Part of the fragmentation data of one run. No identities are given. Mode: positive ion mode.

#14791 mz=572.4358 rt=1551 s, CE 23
{(106.947,804); (221.018,809); (292.721,883); (333.767,873); (419.796,808); (428.844,810); (459.702,1000)}

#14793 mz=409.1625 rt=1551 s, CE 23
{(56.906,235); (72.976,240); (114.984,233); (173.849,221); (226.078,231); (409.162,1000)}

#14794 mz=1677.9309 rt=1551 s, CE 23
{(245.653,880); (337.658,857); (342.363,781); (345.589,943); (349.092,786); (455.237,1000); (507.799,934); (525.834,857); (664.737,840); (898.760,987); (1415.901,905)}

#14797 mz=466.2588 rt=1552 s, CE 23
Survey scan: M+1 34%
{(55.009,824); (174.214,1000); (217.958,997); (359.060,969); (412.091,863); (431.250,906)}

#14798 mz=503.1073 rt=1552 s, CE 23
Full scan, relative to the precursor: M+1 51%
{(149.045,432); (160.183,232); (187.976,322); (239.292,249); (281.051,387); (299.062,1000); (344.974,352); (359.028,474); (415.035,675); (416.240,222); (482.849,229)}

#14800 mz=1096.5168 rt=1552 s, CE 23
{(169.145,745); (205.153,743); (255.301,851); (301.011,781); (418.715,760); (926.711,1000)}

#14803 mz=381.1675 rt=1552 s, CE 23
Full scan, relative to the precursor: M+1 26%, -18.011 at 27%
{(56.583,56); (65.141,51); (80.847,58); (130.695,50); (143.262,50); (176.452,51); (188.043,56); (381.167,1000)}

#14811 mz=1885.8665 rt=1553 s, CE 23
{(171.775,592); (202.089,1000); (383.898,585); (387.754,764); (399.798,561); (478.905,620); (495.613,589); (637.146,646); (1483.602,659); (1519.233,673); (1653.036,654)}

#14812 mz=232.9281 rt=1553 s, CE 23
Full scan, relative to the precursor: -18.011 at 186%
{(164.134,1000)}

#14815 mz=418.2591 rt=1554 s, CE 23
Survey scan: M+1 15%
{(88.978,1000); (100.853,972); (196.081,950); (220.058,949); (261.863,925)}

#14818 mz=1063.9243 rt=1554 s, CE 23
{(202.089,1000); (212.763,664); (457.923,637); (627.357,580); (867.654,588); (946.072,646)}

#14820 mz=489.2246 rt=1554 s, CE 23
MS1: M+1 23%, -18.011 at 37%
{(64.973,83); (467.655,73); (489.225,1000)}

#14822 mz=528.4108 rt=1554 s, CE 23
{(64.904,979); (124.885,1000); (146.908,873); (204.891,962)}

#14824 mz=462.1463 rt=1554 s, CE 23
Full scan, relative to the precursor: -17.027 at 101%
{(58.521,527); (58.953,564); (61.588,593); (111.684,508); (119.535,522); (127.516,610); (170.720,466); (202.089,1000); (265.388,538)}

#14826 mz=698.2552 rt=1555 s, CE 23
{(80.948,422); (90.977,418); (119.105,355); (202.089,678); (239.095,620); (295.102,443); (369.123,1000); (468.446,361); (497.138,366); (501.070,342)}

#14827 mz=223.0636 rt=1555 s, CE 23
{(105.931,131); (156.100,125); (158.007,122); (160.117,129); (178.805,151); (180.025,120); (223.064,1000)}

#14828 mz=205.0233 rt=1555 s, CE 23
{(88.978,131); (144.847,133); (163.010,132); (205.023,1000)}

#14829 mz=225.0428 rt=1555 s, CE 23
{(81.968,534); (169.824,494); (190.999,549); (202.089,1000); (225.043,904)}

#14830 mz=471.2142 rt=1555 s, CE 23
{(77.950,218); (127.845,186); (201.802,191); (290.235,192); (471.215,1000)}

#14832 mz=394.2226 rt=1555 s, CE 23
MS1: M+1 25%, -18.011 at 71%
{(55.907,919); (55.909,943); (68.963,1000); (133.014,984); (214.824,905); (340.042,958); (350.865,869)}

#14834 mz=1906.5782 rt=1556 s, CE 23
{(150.157,1000); (228.617,921); (274.715,860); (359.252,962); (486.466,893); (646.123,859); (1233.108,982)}

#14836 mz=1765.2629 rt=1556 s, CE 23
{(190.846,731); (195.477,890); (235.607,752); (240.780,850); (399.318,763); (482.225,822); (799.098,859); (1199.001,856); (1277.483,915); (1640.443,1000)}

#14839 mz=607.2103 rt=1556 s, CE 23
{(75.927,548); (84.986,461); (95.908,490); (105.073,544); (194.021,591); (196.016,558); (202.089,1000); (274.296,495); (578.905,534)}

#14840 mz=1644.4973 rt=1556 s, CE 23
{(176.186,871); (206.593,850); (218.320,953); (252.936,871); (254.188,866); (365.912,802); (745.137,961); (820.084,898); (1033.370,956); (1312.410,847); (1412.140,958); (1415.056,1000)}

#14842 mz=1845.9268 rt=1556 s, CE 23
{(209.735,1000); (965.743,952)}

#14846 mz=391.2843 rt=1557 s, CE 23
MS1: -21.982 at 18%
{(115.036,401); (119.027,427); (122.133,430); (202.066,1000); (344.964,495)}

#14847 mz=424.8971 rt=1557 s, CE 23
{(65.989,687); (167.834,760); (355.923,1000); (369.172,750)}

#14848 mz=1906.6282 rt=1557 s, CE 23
{(247.257,785); (275.787,867); (282.712,815); (356.984,833); (380.402,724); (417.040,813); (547.364,785); (700.106,793); (912.293,1000); (1666.806,975)}

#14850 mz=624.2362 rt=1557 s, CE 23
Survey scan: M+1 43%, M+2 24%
{(90.942,826); (160.804,804); (209.100,1000); (277.092,991); (366.433,854); (418.812,882); (502.174,839)}

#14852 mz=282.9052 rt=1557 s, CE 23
{(50.023,830); (54.015,922); (144.901,1000); (219.902,994)}

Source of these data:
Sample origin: Homo sapiens
MS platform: Thermo Orbitrap Exploris 240
Preparation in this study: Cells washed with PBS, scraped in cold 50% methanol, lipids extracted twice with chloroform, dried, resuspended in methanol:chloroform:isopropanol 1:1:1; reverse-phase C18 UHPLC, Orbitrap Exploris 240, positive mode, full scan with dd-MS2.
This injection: time: 24 hours post infection; strain: HFF-hTERT fibroblasts; material: cultured fibroblast cells; treatment: mock infection; infection status: Uninfected
Dataset: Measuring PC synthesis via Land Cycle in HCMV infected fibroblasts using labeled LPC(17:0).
